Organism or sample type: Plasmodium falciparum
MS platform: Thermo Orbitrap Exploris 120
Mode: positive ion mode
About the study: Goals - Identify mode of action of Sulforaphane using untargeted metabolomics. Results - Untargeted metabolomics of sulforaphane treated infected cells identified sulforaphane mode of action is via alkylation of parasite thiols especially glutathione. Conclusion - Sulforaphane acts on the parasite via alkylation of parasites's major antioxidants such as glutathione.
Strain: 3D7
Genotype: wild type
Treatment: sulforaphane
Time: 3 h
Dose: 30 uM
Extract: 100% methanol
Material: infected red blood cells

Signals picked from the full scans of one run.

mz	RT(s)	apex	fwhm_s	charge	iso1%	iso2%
227.183	602	3.8e5	14	-	-	-
162.108	602	3.3e5	8	-	-	-
412.797	602	3.2e5	12	-	-	-
162.117	602	3.2e5	6	-	-	-
702.497	602	2.0e6	39	-	-	-
340.747	602	3.0e5	59	-	-	-
235.080	602	2.8e5	19	-	-	-
333.169	602	2.6e5	23	-	-	-
489.267	603	2.3e6	15	1	23	-
144.102	603	1.0e6	12	-	-	-
330.073	603	5.1e5	30	-	-	-
234.108	603	3.1e5	17	-	-	-
119.126	604	3.8e5	40	-	-	-
303.166	604	3.6e5	12	-	-	-
414.162	604	2.7e5	13	-	-	-
276.196	605	1.3e6	111	-	-	-
340.246	605	6.3e5	28	2	36	-
378.151	605	2.7e5	14	-	-	-
250.051	606	1.0e6	55	-	-	-
395.215	606	5.8e5	28	-	-	-
361.208	606	4.0e5	13	-	-	-
156.077	606	2.6e5	34	-	-	-
260.149	606	2.5e5	16	-	-	-
290.135	607	1.0e6	15	-	-	-
797.251	607	7.0e5	12	1	49	-
684.683	607	5.1e5	15	-	-	-
227.183	607	3.7e5	17	-	-	-
114.091	607	3.3e5	73	-	-	-
760.200	607	2.7e5	8	-	-	-
136.076	608	1.1e6	14	-	-	-
175.108	608	4.2e5	16	-	-	-
207.124	608	3.0e5	70	-	-	-
165.055	609	2.4e6	14	1	10	7
74.096	609	1.4e6	70	-	-	-
457.269	609	6.0e5	11	1	28	-
632.289	609	3.5e5	15	-	-	-
617.220	609	3.3e5	9	-	-	-
277.199	609	3.2e5	21	-	-	-
406.132	610	7.8e5	9	1	24	-
235.634	610	3.5e5	17	-	-	-
470.261	610	3.3e5	15	-	-	-
422.106	610	2.6e5	7	-	-	-
246.181	611	2.3e6	13	1	14	-
314.084	611	4.5e5	9	-	-	-
473.177	611	3.4e5	12	-	-	-
270.120	612	4.8e5	10	-	-	-
565.224	612	2.9e5	11	-	-	-
227.170	612	2.8e5	15	-	-	-
123.044	612	2.8e5	16	-	-	-
393.169	613	6.4e5	15	-	-	-
377.141	613	4.0e5	14	-	-	-
453.316	613	2.9e5	32	-	-	-
633.180	613	2.9e5	19	-	-	-
274.092	614	9.7e5	14	-	-	-
212.106	614	3.9e5	26	-	-	-
475.873	614	3.7e5	26	-	-	-
453.377	614	3.0e5	26	-	-	-
86.071	614	2.6e5	45	-	-	-
100.039	614	2.5e5	13	-	-	-
384.150	615	5.7e5	14	-	-	-
227.183	615	3.4e5	19	-	-	-
686.347	615	3.3e5	15	-	-	-
637.136	615	3.0e5	12	-	-	-
279.093	615	2.8e5	86	-	-	-
229.182	615	2.8e5	25	-	-	-
679.463	615	2.6e5	74	-	-	-
166.089	616	1.9e6	79	-	-	-
787.669	616	1.5e6	29	-	-	-
686.099	616	9.6e5	26	-	-	-
760.539	616	8.8e5	9	-	-	-
430.722	616	4.5e5	14	-	-	-
1011.180	616	4.1e5	15	-	-	-
431.223	616	4.1e5	6	-	-	-
365.207	616	2.6e5	48	-	-	-
950.710	616	2.5e5	9	-	-	-
73.903	617	7.9e5	5	-	-	-
360.224	618	1.2e6	17	1	20	-
212.104	618	5.8e5	22	-	-	-
242.629	618	3.6e5	17	-	-	-
760.870	618	3.4e5	8	-	-	-
855.848	618	2.8e5	17	-	-	-
351.159	618	2.6e5	15	-	-	-
382.201	618	2.5e5	17	-	-	-
811.669	619	7.9e5	30	-	-	-
313.114	619	4.3e5	12	-	-	-
775.605	619	3.9e5	25	-	-	-
320.091	619	2.8e5	16	-	-	-
143.045	620	3.0e5	17	-	-	-
735.573	621	1.1e6	28	1	27	-
664.146	621	5.9e5	16	-	-	-
247.129	621	5.6e5	16	-	-	-
817.707	621	5.1e5	24	-	-	-
136.062	621	5.1e5	6	-	-	-
731.606	621	4.8e5	27	-	-	-
876.208	621	4.8e5	24	-	-	-
841.716	621	4.0e5	22	-	-	-
343.296	621	3.3e5	33	-	-	-
570.458	621	2.6e5	50	-	-	-
428.037	622	2.0e6	16	1	10	-
212.088	622	1.2e6	22	-	-	-
760.423	622	9.2e5	5	-	-	-
774.601	622	8.0e5	27	-	-	-
149.128	622	7.1e5	30	-	-	-
84.510	622	6.9e5	27	-	-	-
133.133	622	6.0e5	81	-	-	-
812.672	622	4.0e5	25	-	-	-
756.554	622	3.5e5	30	-	-	-
103.123	622	3.3e5	50	-	-	-
769.661	622	3.0e5	17	-	-	-
84.622	622	2.8e5	28	-	-	-
786.656	622	2.5e5	30	-	-	-
73.903	623	1.3e6	8	-	-	-
759.573	623	1.1e6	27	-	-	-
345.078	623	1.1e6	14	1	14	-
1006.661	623	9.7e5	16	2	89	-
801.685	623	4.2e5	18	-	-	-
213.092	623	3.9e5	27	-	-	-
335.064	623	3.9e5	16	-	-	-
668.611	623	3.6e5	13	-	-	-
161.092	623	3.5e5	42	-	-	-
214.099	624	1.2e6	35	1	11	-
524.058	624	1.0e6	16	-	-	-
668.110	624	9.4e5	12	-	-	-
732.554	624	7.5e5	26	1	37	-
855.476	624	5.7e5	6	-	-	-
679.550	624	4.6e5	21	-	-	-
189.123	624	4.6e5	13	-	-	-
228.173	624	4.2e5	121	-	-	-
355.223	624	3.6e5	25	-	-	-
453.313	624	2.8e5	13	-	-	-
154.134	624	2.8e5	15	-	-	-
759.638	624	2.8e5	23	-	-	-
687.201	624	2.7e5	68	-	-	-
87.625	624	2.6e5	25	-	-	-
369.238	624	2.4e5	5	-	-	-
995.671	624	1.3e6	13	2	93	-
213.095	624	1.1e6	27	-	-	-
353.075	624	6.1e5	14	-	-	-
215.094	624	5.6e5	27	-	-	-
129.102	624	5.2e5	39	-	-	-
675.101	624	4.9e5	15	2	45	-
724.083	624	4.1e5	23	-	-	-
687.102	624	2.8e5	23	-	-	-
703.575	625	2.2e6	27	1	43	10
231.098	625	6.0e5	39	-	-	-
763.602	625	4.5e5	23	-	-	-
855.225	625	3.2e5	8	-	-	-
842.719	625	2.8e5	23	-	-	-
788.671	626	7.0e5	28	-	-	-
194.085	626	6.6e5	44	-	-	-
679.481	626	2.9e5	6	-	-	-
997.175	626	2.8e5	13	-	-	-
525.061	626	2.6e5	9	-	-	-
875.204	627	1.1e6	25	-	-	-
760.201	627	3.5e5	19	-	-	-
248.035	627	2.7e5	10	-	-	-
229.181	627	2.5e5	5	-	-	-
732.610	627	2.4e5	23	-	-	-
170.058	628	2.3e6	14	-	-	-
128.071	628	5.6e5	109	-	-	-
785.653	628	4.7e5	26	-	-	-
780.651	628	3.2e5	15	-	-	-
212.089	629	1.0e6	16	-	-	-
381.146	629	6.0e5	12	-	-	-
291.499	629	5.5e5	20	3	67	-
855.726	629	3.9e5	18	-	-	-
375.199	629	3.1e5	17	-	-	-
319.273	629	2.5e5	6	-	-	-
212.100	630	1.1e6	18	-	-	-
266.142	630	9.4e5	13	2	27	-
222.645	630	3.1e5	17	-	-	-
542.289	630	2.7e5	12	-	-	-
250.047	631	1.3e6	14	-	-	-
212.089	632	1.0e6	21	-	-	-
340.273	632	6.5e5	24	-	-	-
855.601	632	5.3e5	12	-	-	-
760.870	632	3.3e5	11	-	-	-
900.173	632	2.9e5	8	-	-	-
234.097	632	2.7e5	27	-	-	-
262.051	632	2.6e5	18	-	-	-
171.113	633	2.0e6	37	-	-	-
233.113	633	1.8e6	12	1	9	-
432.220	633	1.7e6	12	1	15	-
272.233	633	7.5e5	76	-	-	-
444.201	633	5.9e5	12	-	-	-
257.153	633	4.8e5	28	-	-	-
679.481	633	3.4e5	17	-	-	-
710.310	633	3.2e5	15	-	-	-
453.316	633	2.8e5	18	-	-	-
162.076	633	2.6e5	48	-	-	-
423.183	634	1.3e6	45	1	20	-
323.164	634	5.5e5	15	-	-	-
309.129	634	3.5e5	23	-	-	-
911.162	634	3.0e5	8	-	-	-
242.115	634	2.8e5	8	-	-	-
300.197	634	2.6e5	27	-	-	-
344.066	634	2.0e6	12	-	-	-
247.140	634	7.6e5	11	-	-	-
342.166	634	4.8e5	46	-	-	-
629.326	634	4.6e5	13	-	-	-
